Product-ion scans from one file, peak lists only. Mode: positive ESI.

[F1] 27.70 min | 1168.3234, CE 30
649.4204:14 575.5008:16 521.2998:9 503.3296:20 502.3262:100 478.3261:44 198.0846:20 184.0689:17 104.1022:13 86.0916:50

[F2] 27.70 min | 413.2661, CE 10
413.2660:100 397.2950:1

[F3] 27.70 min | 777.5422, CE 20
777.5424:17 649.9245:6 649.4220:9 575.5028:21 503.3325:18 502.3288:92 490.2944:11 479.3323:19 478.3288:100 86.0961:17

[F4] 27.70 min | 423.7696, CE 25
384.2212:4 369.2104:4 361.2051:4 344.1977:19 343.1944:100 341.1788:6 184.0734:5 86.0966:7

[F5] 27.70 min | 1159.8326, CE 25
781.5519:58 780.5488:100 722.4791:27 721.4752:52 598.4860:26 597.4823:51 502.3260:18 184.0687:24 146.9771:43 86.0913:34

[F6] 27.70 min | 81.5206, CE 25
79.0542:3 67.0417:14 56.9649:100 55.0543:4 54.0339:46

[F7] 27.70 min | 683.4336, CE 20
683.4336:100

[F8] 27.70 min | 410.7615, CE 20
410.7610:5 361.2244:6 360.2207:30 338.2081:16 337.2047:93 320.1974:16 319.1941:100

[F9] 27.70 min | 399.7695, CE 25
363.2400:5 362.2367:28 340.2239:17 339.2205:100 322.2132:16 321.2098:92 319.1943:7 313.2050:12 184.0733:15 86.0965:17

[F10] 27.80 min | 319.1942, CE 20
319.1943:100 254.9253:1

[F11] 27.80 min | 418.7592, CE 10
418.7596:100 410.7596:13 410.2558:28 409.7541:64 398.7620:10 377.1999:5 360.1927:6 359.1893:34 341.1787:27 336.2210:6

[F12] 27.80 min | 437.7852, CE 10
437.7852:100 417.3215:3 370.2135:12 369.2100:57 367.1944:2 343.1944:4 327.2167:3

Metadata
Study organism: Homo sapiens
Project: Recurrent unidentified spectra of human plasma (consensus spectra)
